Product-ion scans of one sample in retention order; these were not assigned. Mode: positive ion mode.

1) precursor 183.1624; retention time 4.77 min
strong (>30%): 74.0971 113.9640
medium (5-30%): 131.9744 57.0707 159.9692 72.9378 155.1180 70.0658
weak (<5%): 138.1279 141.9585 56.9430 127.1232 90.9482 155.9751 154.9907 113.0714 105.0338 86.0970

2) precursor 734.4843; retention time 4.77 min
strong (>30%): 74.0971 183.1625 185.1594
medium (5-30%): 147.1858 294.2261 80.9482
weak (<5%): 64.9287

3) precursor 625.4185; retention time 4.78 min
strong (>30%): 74.0971 185.1594
medium (5-30%): 183.1613 147.1853 76.0276 303.3123
weak (<5%): 113.9917

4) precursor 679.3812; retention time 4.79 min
strong (>30%): 132.0553 74.0972
medium (5-30%): 134.0522 220.0545 183.1624 205.1439 96.0789 241.1193 303.3196 86.1223 174.9021

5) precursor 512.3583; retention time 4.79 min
strong (>30%): 74.0971
medium (5-30%): 183.1625 219.8994 147.1857 185.1594 399.1914 109.9502

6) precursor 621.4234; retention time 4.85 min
strong (>30%): 74.0971 183.1625
medium (5-30%): 185.1590 147.1856
weak (<5%): 303.3230 508.9543

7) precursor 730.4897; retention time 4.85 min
strong (>30%): 74.0971 183.1626
medium (5-30%): 185.1590 147.1855
weak (<5%): 292.2292 80.9478 258.2238 454.5355

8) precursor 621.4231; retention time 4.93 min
strong (>30%): 74.0971 183.1622
medium (5-30%): 185.1588 147.1859 303.3304
weak (<5%): 444.4086 128.9394

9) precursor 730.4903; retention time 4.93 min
strong (>30%): 74.0971 183.1623
medium (5-30%): 185.1595 147.1856 219.8330
weak (<5%): 219.8116 403.2888 363.9861 80.9489

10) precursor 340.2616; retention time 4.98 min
strong (>30%): 74.0971 98.9846
medium (5-30%): 57.0705 222.2106
weak (<5%): 155.0477 303.3234 230.9651 81.9879 52.0106 52.9604

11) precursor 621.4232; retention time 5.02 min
strong (>30%): 74.0971 183.1624
medium (5-30%): 185.1597 147.1855 303.3451
weak (<5%): 303.3133 291.9758 414.7712 57.0704 147.1119 130.9968 51.0213 111.1002

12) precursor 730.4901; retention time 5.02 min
strong (>30%): 74.0971 183.1620 217.2277
medium (5-30%): 185.1590 147.1855 303.3426 303.3093 401.2917 284.2419
weak (<5%): 119.0817 212.0255

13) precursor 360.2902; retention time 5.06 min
strong (>30%): 74.0971
medium (5-30%): 218.9923 57.0706 303.3275

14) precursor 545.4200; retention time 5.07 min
strong (>30%): 74.0971
medium (5-30%): 219.7784 219.7538 57.0706 467.6855
weak (<5%): 63.9394 152.0263 51.9737

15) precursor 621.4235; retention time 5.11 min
strong (>30%): 74.0971 183.1624
medium (5-30%): 220.1067 147.1858 185.1590
weak (<5%): 355.7060 145.8297 111.0703 59.0498 121.9519

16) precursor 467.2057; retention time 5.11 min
strong (>30%): 467.2043 198.9649 355.0795 311.0899 242.9558
medium (5-30%): 62.9822 303.3403 66.0179 322.1626 204.8704
weak (<5%): 78.9424 51.9107

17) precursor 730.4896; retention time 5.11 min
strong (>30%): 74.0971 183.1622
medium (5-30%): 185.1590 147.1855
weak (<5%): 297.9615

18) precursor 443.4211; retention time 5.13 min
strong (>30%): 74.0971
medium (5-30%): 57.0706
weak (<5%): 303.3421 352.3229 81.0705 335.2932

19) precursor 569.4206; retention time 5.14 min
strong (>30%): 74.0971
medium (5-30%): 219.0462 57.0706
weak (<5%): 400.9851 303.3339 51.9986

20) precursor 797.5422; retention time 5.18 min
strong (>30%): 74.0971
medium (5-30%): 89.0604 57.0705 133.0862 647.3513 211.2676 146.9415 69.9344

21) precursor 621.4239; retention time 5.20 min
strong (>30%): 74.0971 183.1627 218.0754
medium (5-30%): 147.1857 185.1591 303.3421 59.0498 575.4340 304.3074
weak (<5%): 457.9144 115.1317 98.9484

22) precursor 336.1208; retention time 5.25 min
strong (>30%): 336.1206
medium (5-30%): 112.0508 280.0901
weak (<5%): 292.2585

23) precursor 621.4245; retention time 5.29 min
strong (>30%): 74.0971 183.1627
medium (5-30%): 185.1591 147.1855
weak (<5%): 303.3124 59.0500 303.3466 125.9865 102.0422

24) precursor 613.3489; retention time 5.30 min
strong (>30%): 74.0971 268.0969
medium (5-30%): 242.1175 286.1069 141.0905 75.1002 303.3163 314.1383 540.2585 57.0707 55.0549 362.8352
weak (<5%): 89.9140 331.2732 478.4985

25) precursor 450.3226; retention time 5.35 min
strong (>30%): 74.0971
medium (5-30%): 80.9484 57.0706
weak (<5%): 303.3303 310.3075 446.9754 166.9471

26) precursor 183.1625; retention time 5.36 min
strong (>30%): 74.0971 113.9640 131.9745
medium (5-30%): 159.9692 72.9378 57.0706 56.9429 90.9482 141.9584 154.9902
weak (<5%): 155.1183 70.0657 97.9691 138.1274 155.9749

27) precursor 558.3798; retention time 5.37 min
strong (>30%): 74.0971
medium (5-30%): 133.1014 57.0706 80.9485
weak (<5%): 149.0967 303.3207

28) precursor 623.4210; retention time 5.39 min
strong (>30%): 74.0971 183.1627
medium (5-30%): 185.1593 147.1857 59.0499
weak (<5%): 225.1929 401.7896 547.8521 57.0704 75.1000 57.0021

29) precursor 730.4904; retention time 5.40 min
strong (>30%): 74.0971 183.1625
medium (5-30%): 185.1595 147.1856 80.9484
weak (<5%): 303.3287 401.2948 59.0499 693.4181 85.9810 138.8847

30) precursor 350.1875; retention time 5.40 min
strong (>30%): 74.0971 132.0553
medium (5-30%): 96.0788 303.3334 158.9603 325.0363 82.9826 151.0367 303.9731
weak (<5%): 57.0706 54.0573

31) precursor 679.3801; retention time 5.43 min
strong (>30%): 132.0553 74.0971 217.2727
medium (5-30%): 134.0520 183.1630 205.1440 241.1209 350.1860 96.0787 303.3346 243.1188 59.0498 352.1835
weak (<5%): 324.6788 57.0342 519.1555 221.8497 343.7170

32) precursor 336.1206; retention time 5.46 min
strong (>30%): 336.1207
medium (5-30%): 80.9484 112.0507 82.9455
weak (<5%): 242.2358 261.9768 66.0622

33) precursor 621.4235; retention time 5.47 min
strong (>30%): 74.0971 183.1624
medium (5-30%): 185.1594 147.1856

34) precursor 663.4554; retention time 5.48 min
strong (>30%): 495.2660 439.2038 383.1409 327.0779 551.3284
medium (5-30%): 57.0706 663.4631 607.3846 303.3441 74.0969 251.0481
weak (<5%): 303.3132 456.5045 397.4587 442.6571 445.4765

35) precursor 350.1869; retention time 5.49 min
strong (>30%): 74.0971 132.0553
medium (5-30%): 96.0789 217.7873 217.8142
weak (<5%): 89.0601

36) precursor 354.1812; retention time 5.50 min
strong (>30%): 74.0971 134.0520
medium (5-30%): 132.0553 96.0787 303.3244 264.1717

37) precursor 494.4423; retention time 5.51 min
strong (>30%): 74.0971
medium (5-30%): 57.0706
weak (<5%): 303.3154

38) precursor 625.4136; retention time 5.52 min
strong (>30%): 74.0971 185.1594
medium (5-30%): 59.0499 183.1625 147.1859 218.1132 57.0343 117.0916
weak (<5%): 81.0315 75.1003 87.0448 447.2907

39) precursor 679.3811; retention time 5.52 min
strong (>30%): 132.0552 74.0971
medium (5-30%): 183.1621 134.0523 241.1207 205.1443 96.0789 352.1829 243.1172 350.1861 147.1856
weak (<5%): 207.1415 185.1595 303.3216

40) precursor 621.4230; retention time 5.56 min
strong (>30%): 74.0970 183.1623
medium (5-30%): 185.1592 147.1857

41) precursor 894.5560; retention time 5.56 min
strong (>30%): 183.1624 74.0971 185.1593
medium (5-30%): 403.2910 147.1858 401.2928 292.2277 294.2253 220.2638
weak (<5%): 405.2885 184.1661 621.2713

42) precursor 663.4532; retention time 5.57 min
strong (>30%): 495.2666 439.2041 383.1413 327.0783 551.3279
medium (5-30%): 57.0707 607.3898 74.0970
weak (<5%): 303.3164 327.0373 227.1129 55.0283 251.0471 53.0321 135.8297 248.2634

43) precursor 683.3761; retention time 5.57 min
strong (>30%): 74.0971 134.0524 132.0554
medium (5-30%): 243.1171 205.1446 185.1589 303.3149 96.0788 207.1402 183.1632 354.1802 352.1844 241.1224 303.3523 59.0497 571.9987 344.2173 109.0436

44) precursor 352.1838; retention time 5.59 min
strong (>30%): 74.0971 132.0551
medium (5-30%): 134.0523 96.0787

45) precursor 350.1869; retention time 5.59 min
strong (>30%): 74.0971 132.0552
medium (5-30%): 96.0789
weak (<5%): 303.3424

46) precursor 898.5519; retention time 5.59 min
strong (>30%): 74.0970 183.1625 185.1596
medium (5-30%): 403.2893 405.2888 147.1854 294.2246 224.7386 407.2841 75.1001 109.1500 303.3175

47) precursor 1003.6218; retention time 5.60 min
strong (>30%): 183.1622 74.0970
medium (5-30%): 401.2943 403.2921 185.1600 147.1862 303.3181 303.3531 292.2300 362.0500
weak (<5%): 157.0598 196.0809

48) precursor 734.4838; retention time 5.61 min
strong (>30%): 74.0971 183.1624 185.1593
medium (5-30%): 147.1857
weak (<5%): 294.2242 184.1655 403.2910 75.1005 405.2900

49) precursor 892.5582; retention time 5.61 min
strong (>30%): 183.1623 74.0971
medium (5-30%): 401.2938 403.2909 147.1855 185.1592 292.2280
weak (<5%): 222.2462 294.2250 222.2664

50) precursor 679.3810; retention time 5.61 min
strong (>30%): 132.0553 74.0971
medium (5-30%): 183.1624 134.0523 241.1214 205.1446 96.0790 243.1180 352.1831 350.1846
weak (<5%): 185.1592 147.1854 207.1405 303.3132

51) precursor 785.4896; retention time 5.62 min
strong (>30%): 74.0971 183.1625
medium (5-30%): 185.1589 147.1855 59.0500 403.2917 695.7949 405.1711 439.5296

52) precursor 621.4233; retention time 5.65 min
strong (>30%): 74.0971 183.1624
medium (5-30%): 185.1594 147.1857
weak (<5%): 217.2654

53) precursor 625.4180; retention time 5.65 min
strong (>30%): 74.0971 185.1595
medium (5-30%): 183.1623 147.1855 59.0499
weak (<5%): 220.2747 75.1002 184.1652 186.1630

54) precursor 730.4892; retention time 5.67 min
strong (>30%): 74.0971 183.1624
medium (5-30%): 185.1595 147.1858
weak (<5%): 292.2284 401.2946 403.2889

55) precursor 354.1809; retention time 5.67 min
strong (>30%): 74.0971 134.0522
medium (5-30%): 132.0552 96.0787 303.3120 303.3446 245.2112 133.0585

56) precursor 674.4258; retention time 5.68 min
strong (>30%): 74.0971 183.1625 59.0498
medium (5-30%): 185.1587 147.1852 303.3193 57.0342 216.2032 117.0911 81.0315
weak (<5%): 582.0409 59.0736

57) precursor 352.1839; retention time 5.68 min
strong (>30%): 74.0971 132.0552
medium (5-30%): 134.0521 96.0789
weak (<5%): 303.3475 303.3132 279.7202

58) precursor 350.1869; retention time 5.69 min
strong (>30%): 74.0970 132.0552
medium (5-30%): 96.0789
weak (<5%): 57.0707

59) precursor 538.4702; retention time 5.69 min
strong (>30%): 74.0971
medium (5-30%): 57.0705 89.0603 303.3388
weak (<5%): 82.9840 71.0860 402.9090 348.7594 258.9759

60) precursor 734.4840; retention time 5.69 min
strong (>30%): 74.0971 183.1624 185.1593
medium (5-30%): 147.1856
weak (<5%): 294.2244 184.1652 75.1002 303.3390

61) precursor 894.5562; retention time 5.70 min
strong (>30%): 183.1623 74.0971 185.1595
medium (5-30%): 403.2908 147.1856 401.2950 217.8884 292.2278 405.2889 294.2237
weak (<5%): 217.9146 303.3250 184.1647 731.6669 91.8602

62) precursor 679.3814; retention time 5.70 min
strong (>30%): 132.0553 74.0971
medium (5-30%): 183.1625 134.0522 205.1441 241.1199 96.0790 243.1175 350.1877 352.1837 303.3285
weak (<5%): 147.1854 185.1590 207.1411 158.8774 387.6815 292.8586 308.7819

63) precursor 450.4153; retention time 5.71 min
strong (>30%): 74.0971
medium (5-30%): 218.1170 57.0706
weak (<5%): 304.7690 113.0169 55.9410 84.0791 96.8594

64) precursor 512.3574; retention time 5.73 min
strong (>30%): 74.0971
medium (5-30%): 183.1625 89.0602 185.1592 147.1857
weak (<5%): 303.3250 133.0862 57.0706

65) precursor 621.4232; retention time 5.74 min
strong (>30%): 74.0971 183.1623
medium (5-30%): 185.1594 147.1857
weak (<5%): 217.2500

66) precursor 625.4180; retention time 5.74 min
strong (>30%): 74.0971 185.1593
medium (5-30%): 183.1622 147.1861
weak (<5%): 184.1652 220.2567 75.1002 220.2810

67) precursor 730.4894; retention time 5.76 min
strong (>30%): 74.0971 183.1624
medium (5-30%): 185.1594 147.1856 292.2281
weak (<5%): 401.2932 294.2250 403.2919

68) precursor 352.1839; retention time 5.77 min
strong (>30%): 74.0971 132.0553
medium (5-30%): 134.0526 96.0788

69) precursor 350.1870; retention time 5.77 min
strong (>30%): 74.0971 132.0552
medium (5-30%): 96.0790
weak (<5%): 303.3356 95.0881 92.9963 257.1422 60.9519

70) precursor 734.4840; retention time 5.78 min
strong (>30%): 74.0971 185.1595 183.1624
medium (5-30%): 147.1857
weak (<5%): 294.2251 303.3372 184.1651 59.0499 403.2907 75.1002

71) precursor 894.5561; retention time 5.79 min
strong (>30%): 183.1625 74.0972
medium (5-30%): 185.1595 217.8976 403.2914 147.1859 401.2922 292.2273 294.2246
weak (<5%): 869.3751 179.7815

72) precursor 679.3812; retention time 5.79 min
strong (>30%): 132.0552 74.0971
medium (5-30%): 183.1623 134.0527 205.1451 241.1212 303.3354 352.1845 350.1856 96.0791 243.1193
weak (<5%): 185.1593 121.0712 507.6770 507.7650 529.1113 120.0909 55.0802

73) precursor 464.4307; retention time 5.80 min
strong (>30%): 74.0971
medium (5-30%): 303.3235 57.0707 89.0324

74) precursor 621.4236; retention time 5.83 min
strong (>30%): 74.0971 183.1624
medium (5-30%): 185.1594 147.1858
weak (<5%): 217.7944

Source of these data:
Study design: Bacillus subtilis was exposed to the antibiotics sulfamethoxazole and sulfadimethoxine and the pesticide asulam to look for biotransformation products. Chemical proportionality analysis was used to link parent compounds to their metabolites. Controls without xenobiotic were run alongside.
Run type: pooled QC
Project: ChemProp2-Xenobiotic Metabolism
Keywords: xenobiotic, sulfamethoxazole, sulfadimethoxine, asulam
